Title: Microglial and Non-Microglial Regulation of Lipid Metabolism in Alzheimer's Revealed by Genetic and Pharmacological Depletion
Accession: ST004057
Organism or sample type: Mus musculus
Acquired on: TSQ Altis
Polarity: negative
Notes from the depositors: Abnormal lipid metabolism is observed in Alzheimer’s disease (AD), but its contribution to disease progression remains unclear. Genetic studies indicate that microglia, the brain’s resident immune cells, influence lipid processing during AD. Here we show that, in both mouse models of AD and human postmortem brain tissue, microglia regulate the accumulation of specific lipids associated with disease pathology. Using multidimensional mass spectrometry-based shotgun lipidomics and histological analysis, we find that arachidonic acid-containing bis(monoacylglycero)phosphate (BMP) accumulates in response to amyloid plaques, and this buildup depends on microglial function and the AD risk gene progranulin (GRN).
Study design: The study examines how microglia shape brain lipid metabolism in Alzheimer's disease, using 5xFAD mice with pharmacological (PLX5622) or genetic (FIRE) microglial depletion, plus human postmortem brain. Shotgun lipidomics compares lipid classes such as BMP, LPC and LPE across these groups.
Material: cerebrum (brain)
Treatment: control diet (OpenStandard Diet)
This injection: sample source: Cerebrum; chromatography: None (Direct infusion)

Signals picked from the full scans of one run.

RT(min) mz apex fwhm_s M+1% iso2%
0.24 894.2 7.1e4 6 - -
0.24 948.8 6.9e4 4 - -
0.24 993.7 6.9e4 6 - -
0.24 976.2 6.9e4 15 - -
0.24 967.8 6.4e4 16 - -
0.25 862.3 1.5e5 5 - -
0.25 577.8 1.5e5 5 - -
0.25 647.8 1.1e5 4 - -
0.25 870.7 1.1e5 12 - -
0.25 524.8 1.1e5 10 - -
0.25 633.7 1.0e5 8 - -
0.25 507.1 1.0e5 4 - -
0.25 631.1 1.0e5 4 - -
0.25 856.6 9.9e4 9 - -
0.25 569.8 9.5e4 6 - -
0.25 900.7 9.2e4 3 - -
0.25 740.1 9.2e4 3 - -
0.25 802.2 9.0e4 9 78 -
0.25 668.5 8.6e4 3 - -
0.25 921.1 8.0e4 3 - -
0.25 909.7 7.6e4 11 - -
0.25 984.6 7.5e4 6 - -
0.25 695.0 7.0e4 5 - -
0.25 915.9 6.3e4 5 - -
0.26 720.6 1.6e5 17 - -
0.26 719.6 1.4e5 13 - -
0.26 703.6 1.2e5 15 - -
0.26 711.8 1.2e5 4 - -
0.26 523.7 1.1e5 13 - -
0.26 579.7 9.9e4 16 - -
0.26 818.8 9.6e4 13 - -
0.26 983.2 8.9e4 4 - -
0.26 737.1 8.8e4 10 - -
0.26 653.0 8.4e4 5 - -
0.26 753.3 7.8e4 10 - -
0.26 913.8 6.8e4 9 - -
0.26 956.0 6.7e4 4 - -
0.27 561.7 1.5e5 22 - -
0.27 602.6 1.5e5 20 - -
0.27 758.6 1.3e5 8 - -
0.27 736.5 1.2e5 8 - -
0.27 640.1 1.1e5 14 - -
0.27 698.8 8.4e4 14 - -
0.27 550.3 7.8e4 2 - -
0.27 925.9 6.8e4 9 - -
0.27 877.5 6.7e4 12 - -
0.27 873.5 6.6e4 8 - -
0.27 597.5 6.6e4 4 - -
0.27 815.5 6.3e4 9 - -
0.27 841.3 5.5e4 5 - -
0.27 996.6 4.7e4 5 - -
0.27 981.7 4.7e4 7 - -
0.27 978.1 4.6e4 8 - -
0.27 989.6 4.5e4 11 - -
0.27 998.3 4.4e4 11 - -
0.28 535.7 1.4e5 7 - -
0.28 551.8 9.1e4 9 - -
0.28 664.9 9.0e4 6 - -
0.28 674.3 8.9e4 7 - -
0.28 646.0 8.6e4 14 - -
0.28 606.4 8.1e4 6 - -
0.28 594.3 7.6e4 7 - -
0.28 623.0 7.1e4 12 - -
0.28 617.6 6.8e4 12 - -
0.28 677.1 6.5e4 8 - -
0.28 909.3 6.4e4 4 - -
0.28 572.7 1.7e5 16 - -
0.28 731.8 1.1e5 5 - -
0.28 787.3 1.1e5 4 - -
0.28 508.7 1.1e5 10 - -
0.28 880.7 1.0e5 5 - -
0.28 830.0 9.4e4 15 - -
0.28 521.6 8.9e4 9 - -
0.28 610.8 8.8e4 4 - -
0.28 615.9 8.5e4 3 - -
0.28 973.9 8.3e4 7 - -
0.28 903.7 8.2e4 6 - -
0.28 965.4 8.1e4 7 - -
0.28 944.7 7.1e4 8 - -
0.28 966.0 6.7e4 9 - -
0.28 970.9 6.0e4 14 - -
0.28 978.6 4.8e4 7 - -
0.29 736.0 1.3e5 4 - -
0.29 839.8 1.3e5 19 - -
0.29 532.8 1.3e5 12 - -
0.29 525.5 1.1e5 7 - -
0.29 618.8 1.1e5 11 - -
0.29 724.1 1.0e5 9 - -
0.29 942.9 1.0e5 12 - -
0.29 807.3 9.9e4 11 - -
0.29 859.4 9.3e4 4 - -
0.29 936.6 8.3e4 10 - -
0.29 735.2 8.1e4 5 - -
0.29 876.3 8.1e4 8 - -
0.29 938.8 8.0e4 14 - -
0.29 529.8 7.8e4 9 - -
0.29 879.2 7.8e4 6 - -
0.29 697.8 7.3e4 11 - -
0.29 663.5 7.2e4 9 - -
0.29 951.0 6.8e4 10 - -
0.29 696.7 6.5e4 7 - -
0.29 596.3 6.1e4 5 - -
0.29 961.4 5.3e4 8 - -
0.30 555.7 1.7e5 14 - -
0.30 643.9 1.1e5 3 - -
0.30 627.7 1.1e5 9 - -
0.30 771.4 1.1e5 9 - -
0.30 734.4 1.1e5 5 - -
0.30 506.7 1.0e5 6 - -
0.30 609.7 9.6e4 8 - -
0.30 959.0 8.5e4 4 - -
0.30 891.3 8.3e4 11 - -
0.30 673.7 7.5e4 5 - -
0.30 705.7 7.3e4 5 - -
0.30 962.7 7.1e4 5 89 -
0.30 528.1 6.2e4 5 - -
0.30 915.3 5.6e4 11 - -
0.31 578.7 1.5e5 18 - -
0.31 573.7 1.5e5 7 - -
0.31 553.8 1.1e5 13 - -
0.31 606.9 1.0e5 7 - -
0.31 638.8 9.7e4 7 - -
0.31 782.2 9.2e4 6 - -
0.31 874.8 9.1e4 6 - -
0.31 939.7 9.0e4 6 - -
0.31 531.6 8.8e4 7 - -
0.31 637.2 8.5e4 3 - -
0.31 927.7 8.4e4 6 - -
0.31 928.7 8.3e4 14 - -
0.31 828.0 8.0e4 12 - -
0.31 599.1 7.8e4 9 - -
0.31 652.4 7.6e4 12 - -
0.31 898.4 7.5e4 6 - -
0.31 871.6 7.1e4 7 - -
0.31 974.7 6.7e4 6 - -
0.31 982.2 6.4e4 7 - -
0.31 636.3 5.8e4 3 - -
0.31 933.5 5.0e4 7 - -
0.32 576.7 2.3e5 16 - -
0.32 820.6 1.6e5 19 - -
0.32 786.7 1.5e5 3 - -
0.32 738.6 1.4e5 16 - -
0.32 628.7 1.3e5 9 - -
0.32 782.8 1.2e5 7 - -
0.32 850.6 1.1e5 17 - -
0.32 569.1 1.1e5 5 - -
0.32 587.8 1.1e5 8 - -
0.32 683.6 1.1e5 5 - -
0.32 733.0 1.1e5 4 - -
0.32 675.8 1.1e5 16 - -
0.32 784.1 1.1e5 11 - -
0.32 526.7 1.0e5 17 - -
0.32 656.3 1.0e5 3 - -
0.32 868.7 9.3e4 15 - -
0.32 663.0 8.9e4 5 - -
0.32 624.9 8.7e4 9 - -
0.32 896.2 8.7e4 8 81 -
0.32 682.0 8.4e4 4 - -
0.32 694.4 8.3e4 7 - -
0.32 921.8 8.2e4 3 - -
0.32 713.0 8.1e4 7 - -
0.32 854.1 8.0e4 8 - -
0.32 872.1 7.3e4 6 - -
0.32 911.8 7.2e4 8 86 -
0.32 929.3 7.1e4 5 69 -
0.32 994.7 6.5e4 14 - -
0.32 646.5 6.5e4 5 - -
0.32 994.3 6.3e4 10 - -
0.32 999.3 4.8e4 9 - -
0.32 933.9 4.7e4 11 - -
0.33 752.5 1.8e5 6 - -
0.33 845.5 1.5e5 14 - -
0.33 842.6 1.4e5 7 56 -
0.33 720.7 1.4e5 8 - -
0.33 936.2 1.1e5 5 - -
0.33 691.4 1.1e5 4 - -
0.33 803.8 1.0e5 7 - -
0.33 517.7 1.0e5 16 - -
0.33 648.7 1.0e5 6 - -
0.33 783.4 9.9e4 12 - -
0.33 847.7 9.9e4 20 - -
0.33 692.7 9.8e4 6 - -
0.33 697.1 9.5e4 3 - -
0.33 715.6 9.4e4 11 - -
0.33 985.4 8.8e4 3 88 -
0.33 826.6 8.6e4 11 - -
0.33 532.3 8.3e4 5 - -
0.33 704.5 8.0e4 8 - -
0.33 961.7 7.7e4 5 - -
0.33 908.8 7.1e4 7 - -
0.33 913.1 7.0e4 3 - -
0.33 527.7 6.7e4 4 - -
0.33 915.6 6.4e4 2 - -
0.33 921.0 6.2e4 5 - -
0.33 976.7 6.2e4 13 - -
0.33 945.5 6.2e4 15 - -
0.33 943.8 5.8e4 9 - -
0.33 718.7 1.5e5 6 - -
0.33 798.4 1.4e5 3 48 -
0.33 762.8 1.4e5 5 - -
0.33 688.2 1.3e5 4 67 -
0.33 586.6 1.3e5 12 - -
0.33 764.8 1.2e5 4 - -
0.33 785.5 1.1e5 9 - -
0.33 839.4 1.1e5 3 - -
0.33 670.4 1.0e5 6 - -
0.33 614.9 1.0e5 15 - -
0.33 757.6 9.9e4 7 - -
0.33 513.8 9.3e4 9 - -
0.33 705.3 8.6e4 6 - -
0.33 867.8 8.4e4 5 67 -
0.33 664.1 8.0e4 4 - -
0.33 990.1 7.7e4 7 - -
0.33 960.6 7.4e4 6 - -
0.33 741.7 7.3e4 8 - -
0.33 951.6 7.3e4 9 - -
0.33 983.8 6.8e4 9 - -
0.33 949.0 6.8e4 7 - -
0.33 935.7 6.7e4 4 - -
0.33 964.3 4.3e4 3 - -
0.34 539.7 1.7e5 3 - -
0.34 701.5 1.3e5 6 - -
0.34 756.7 1.3e5 16 - -
0.34 682.8 1.2e5 3 - -
0.34 880.4 1.2e5 5 46 -
0.34 771.7 1.2e5 14 - -
0.34 665.4 1.2e5 6 - -
0.34 591.5 1.1e5 3 - -
0.34 714.9 1.1e5 11 - -
0.34 651.9 1.0e5 5 - -
0.34 698.3 9.6e4 11 - -
0.34 800.9 9.5e4 16 - -
0.34 801.7 9.2e4 6 - -
0.34 670.8 9.1e4 3 - -
0.34 671.8 8.8e4 7 - -
0.34 799.8 8.7e4 12 - -
0.34 902.5 8.4e4 10 - -
0.34 692.2 8.4e4 2 - -
0.34 516.1 8.3e4 5 - -
0.34 589.9 8.1e4 4 - -
0.34 657.0 7.6e4 5 - -
0.34 618.6 7.6e4 8 - -
0.34 643.7 7.5e4 7 - -
0.34 924.6 7.3e4 8 - -
0.34 502.3 7.0e4 5 - -
0.34 980.5 7.0e4 5 - -
0.34 911.0 7.0e4 4 - -
0.34 907.4 6.3e4 5 - -
0.34 623.4 5.9e4 5 - -
0.34 803.3 4.0e4 2 - -
0.35 564.7 1.7e5 21 - -
0.35 512.7 1.4e5 4 - -
0.35 814.6 1.4e5 14 - -
0.35 548.7 1.3e5 18 - -
0.35 601.6 1.2e5 9 - -
0.35 718.2 1.2e5 3 - -
0.35 702.0 1.2e5 4 - -
0.35 607.6 1.2e5 17 - -
0.35 878.6 1.2e5 7 - -
0.35 563.7 1.2e5 16 - -
0.35 649.7 1.1e5 4 - -
0.35 674.9 1.1e5 5 - -
0.35 537.9 1.1e5 11 - -
0.35 681.6 1.0e5 5 - -
0.35 726.1 1.0e5 8 - -
0.35 611.8 9.3e4 5 - -
0.35 685.2 9.0e4 5 - -
0.35 597.8 9.0e4 13 - -
0.35 690.2 8.9e4 6 - -
0.35 971.9 8.7e4 4 - -
0.35 604.2 8.5e4 4 - -
0.35 707.4 8.2e4 5 - -
0.35 619.7 8.2e4 5 - -
0.35 639.2 8.1e4 9 - -
0.35 632.5 7.2e4 3 - -
0.35 981.8 6.3e4 2 - -
0.35 895.7 5.8e4 3 - -
0.35 603.5 5.5e4 5 - -
0.35 901.6 5.4e4 3 - -
0.35 828.5 5.1e4 2 - -
0.35 890.1 4.7e4 3 - -
0.35 990.6 4.6e4 8 - -
0.35 962.2 3.2e4 2 - -
0.36 709.5 1.7e5 13 - -
0.36 641.8 1.3e5 8 - -
0.36 672.7 1.3e5 12 - -
0.36 816.0 1.3e5 4 78 -
0.36 583.7 1.3e5 12 - -
0.36 661.2 1.1e5 7 - -
0.36 630.6 1.0e5 9 - -
0.36 629.7 9.9e4 5 - -
0.36 805.1 9.8e4 6 - -
0.36 895.1 9.1e4 12 - -
0.36 615.9 8.9e4 4 - -
0.36 699.8 8.9e4 6 - -
0.36 631.4 8.8e4 7 - -
0.36 715.8 8.4e4 2 - -
0.36 867.2 8.4e4 8 - -
0.36 733.5 8.3e4 6 - -
0.36 624.3 8.3e4 3 - -
0.36 742.1 8.1e4 7 - -
0.36 921.4 7.4e4 5 - -
0.36 621.7 7.2e4 3 - -
0.36 634.9 7.0e4 4 - -
0.36 783.2 6.8e4 3 - -
0.36 988.1 6.4e4 4 - -
0.36 963.0 6.3e4 4 - -
0.36 919.9 5.7e4 5 - -
0.36 995.8 5.1e4 7 - -
0.36 971.4 5.0e4 5 - -
0.36 991.0 5.0e4 21 - -
0.36 965.0 4.7e4 4 - -
0.36 997.9 4.5e4 5 - -
0.37 667.4 2.5e5 2 - -
0.37 818.5 2.1e5 6 - -
0.37 668.2 2.1e5 3 - -
0.37 658.9 1.5e5 4 - -
0.37 657.4 1.5e5 8 - -
0.37 621.1 1.5e5 2 - -
0.37 654.9 1.5e5 6 - -
0.37 649.1 1.5e5 5 - -
0.37 617.2 1.4e5 4 - -
0.37 860.4 1.4e5 16 - -
0.37 620.3 1.4e5 2 - -
0.37 619.3 1.4e5 5 - -
0.37 645.2 1.4e5 14 - -
0.37 642.3 1.4e5 4 - -
0.37 655.8 1.3e5 14 - -
0.37 970.0 1.2e5 3 - -
0.37 622.1 1.2e5 4 - -
0.37 632.0 1.1e5 5 - -
0.37 641.3 1.1e5 6 - -
0.37 626.3 1.0e5 3 - -
0.37 646.9 9.5e4 11 - -
0.37 616.3 9.0e4 4 - -
0.37 669.5 8.8e4 10 - -
0.37 613.4 8.8e4 5 - -
0.37 875.8 8.8e4 5 - -
0.37 695.1 8.7e4 6 - -
0.37 629.1 8.1e4 3 - -
0.37 968.7 7.2e4 5 - -
0.37 831.2 6.7e4 3 - -
0.37 955.9 5.4e4 7 - -
0.37 993.8 4.5e4 4 - -
0.38 840.6 3.2e5 3 49 -
0.38 938.5 1.2e5 3 - -
0.38 865.7 9.5e4 11 76 -
0.38 639.6 6.9e4 8 - -
0.38 595.2 5.1e4 5 - -
0.38 945.8 5.1e4 6 - -
0.38 576.0 9.0e4 5 - -
0.38 910.7 8.7e4 3 - -
0.38 568.6 8.1e4 2 - -
0.38 904.6 7.6e4 3 74 -
0.38 941.0 7.3e4 13 - -
0.38 651.5 6.5e4 4 - -
0.38 926.8 6.2e4 3 - -
0.38 586.4 6.0e4 5 - -
0.38 540.1 5.9e4 3 - -
0.38 735.6 5.7e4 3 - -
0.38 787.8 5.6e4 3 - -
0.38 903.6 3.2e4 2 - -
0.39 754.4 1.4e5 3 - -
0.39 773.9 1.1e5 5 - -
0.39 887.6 1.0e5 3 - -
0.39 567.0 9.0e4 5 - -
0.39 756.3 9.0e4 3 - -
0.39 799.7 8.9e4 2 - -
0.39 562.1 6.5e4 3 - -
0.39 531.2 6.2e4 3 - -
0.39 523.3 5.2e4 3 - -
0.39 929.8 4.9e4 6 - -
0.39 549.2 3.4e4 3 - -
0.39 556.4 3.4e4 3 - -
0.40 790.6 1.7e6 3 40 -
0.40 686.5 1.4e6 3 41 9
0.40 766.6 1.1e6 3 49 -
0.40 774.6 9.3e5 3 38 27
0.40 750.6 6.7e5 3 37 -
0.40 746.6 6.2e5 4 - -
0.40 762.6 4.3e5 3 45 -
0.40 833.6 3.6e5 4 - -
0.40 726.6 3.5e5 3 46 -
0.40 772.6 3.3e5 4 - -
0.40 764.6 2.9e5 3 - -
0.40 728.6 2.6e5 3 54 -
0.40 749.6 2.2e5 3 - -
0.40 684.5 2.1e5 3 46 -
0.40 700.6 1.8e5 7 - -
0.40 761.7 1.5e5 3 - -
0.40 753.6 1.2e5 3 - -
0.40 739.5 1.1e5 3 - -
0.40 756.6 1.1e5 3 - -
0.40 524.3 9.4e4 3 - -
0.40 591.4 8.1e4 3 - -
0.40 534.2 6.7e4 3 - -
0.40 698.9 6.6e4 2 - -
0.40 674.0 6.4e4 6 - -
0.40 559.1 5.9e4 5 - -
0.40 558.4 5.8e4 3 - -
